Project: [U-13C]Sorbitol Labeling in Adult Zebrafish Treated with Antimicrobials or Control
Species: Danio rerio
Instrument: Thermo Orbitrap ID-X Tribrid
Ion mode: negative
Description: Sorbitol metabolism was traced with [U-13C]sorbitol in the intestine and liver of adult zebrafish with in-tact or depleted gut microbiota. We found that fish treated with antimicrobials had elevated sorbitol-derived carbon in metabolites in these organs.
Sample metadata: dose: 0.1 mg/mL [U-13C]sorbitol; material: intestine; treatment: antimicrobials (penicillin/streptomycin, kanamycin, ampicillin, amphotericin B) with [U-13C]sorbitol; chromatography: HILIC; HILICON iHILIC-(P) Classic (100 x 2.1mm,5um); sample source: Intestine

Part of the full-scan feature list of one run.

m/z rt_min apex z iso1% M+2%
320.154 1.42 1.1e5 1 15 -
311.186 1.42 5.9e4 1 20 -
418.227 1.42 4.7e4 - - -
467.230 1.42 2.6e4 - - -
607.385 1.42 2.3e4 1 38 -
516.327 1.42 2.0e4 - - -
215.129 1.42 1.4e4 - - -
458.186 1.42 1.2e4 - - -
207.138 1.42 1.1e4 - - -
408.185 1.42 1.1e4 - - -
374.164 1.42 1.0e4 - - -
278.143 1.42 3.1e4 - - -
515.340 1.42 2.4e4 - - -
310.132 1.42 2.2e4 - - -
557.315 1.42 1.8e4 - - -
89.025 1.42 1.7e4 - - -
344.183 1.42 1.4e4 - - -
511.274 1.43 7.1e4 1 31 -
350.200 1.43 5.9e4 - - -
183.102 1.43 5.8e4 - - -
368.153 1.43 5.4e4 1 24 -
213.149 1.43 2.9e4 - - -
593.369 1.43 2.6e4 - - -
442.191 1.43 1.9e4 - - -
638.399 1.43 1.9e4 - - -
449.231 1.43 1.3e4 - - -
300.619 1.43 9.8e3 - - -
505.389 1.43 8.1e3 - - -
318.138 1.44 1.1e5 1 18 -
502.248 1.44 1.1e5 1 21 -
416.211 1.44 1.1e5 1 23 -
368.130 1.44 7.0e4 1 21 34
264.127 1.44 4.6e4 - - -
498.262 1.44 1.9e4 - - -
340.122 1.44 1.8e4 - - -
263.165 1.44 1.0e4 - - -
313.238 1.44 8.8e3 - - -
344.218 1.44 8.1e3 - - -
480.264 1.44 5.3e4 - - -
305.106 1.44 4.8e4 - - -
315.065 1.44 3.2e4 - - -
360.214 1.44 2.3e4 - - -
247.118 1.44 1.3e4 - - -
312.091 1.44 9.1e3 - - -
336.185 1.45 1.1e5 1 16 -
262.112 1.45 7.3e4 - - -
486.253 1.45 3.7e4 - - -
485.241 1.45 3.6e4 - - -
128.828 1.45 3.0e4 - - -
285.116 1.45 2.3e4 - - -
446.222 1.45 1.6e4 - - -
317.143 1.45 1.6e4 - - -
146.025 1.45 1.4e4 - - -
419.231 1.45 1.1e4 - - -
360.149 1.46 1.6e5 1 20 -
347.173 1.46 4.8e4 - - -
128.826 1.46 3.1e4 - - -
761.581 1.46 2.9e4 1 42 -
394.154 1.46 2.7e4 - - -
441.195 1.46 2.4e4 - - -
531.290 1.46 2.1e4 - - -
130.087 1.46 1.5e4 - - -
488.233 1.46 4.9e4 - - -
377.233 1.46 2.6e4 - - -
422.141 1.46 2.0e4 - - -
358.169 1.46 1.9e4 - - -
448.274 1.46 1.7e4 - - -
378.195 1.47 6.1e4 1 24 -
251.150 1.47 2.7e4 - - -
253.144 1.47 2.1e4 - - -
653.391 1.47 1.9e4 - - -
418.264 1.47 1.8e4 - - -
639.411 1.47 1.8e4 - - -
295.191 1.47 1.5e4 - - -
229.181 1.47 1.5e4 - - -
481.266 1.47 1.0e4 - - -
103.040 1.47 9.9e3 - - -
365.117 1.48 1.4e5 1 19 -
484.238 1.48 1.3e5 - - -
272.096 1.48 1.2e5 1 13 -
394.227 1.48 1.1e5 - - -
217.144 1.48 9.7e4 - - -
543.299 1.48 8.0e4 - - -
356.171 1.48 6.8e4 - - -
334.169 1.48 6.7e4 - - -
481.236 1.48 5.1e4 - - -
167.038 1.48 4.4e4 - - -
555.284 1.48 4.3e4 - - -
637.395 1.48 4.2e4 - - -
474.263 1.48 3.7e4 - - -
351.184 1.48 3.5e4 - - -
519.306 1.48 3.2e4 - - -
402.195 1.48 2.6e4 - - -
201.113 1.48 2.6e4 - - -
374.229 1.48 2.5e4 - - -
322.169 1.48 2.2e4 - - -
503.265 1.48 2.1e4 - - -
183.139 1.48 1.5e4 - - -
541.285 1.48 1.4e4 - - -
129.079 1.48 9.6e3 - - -
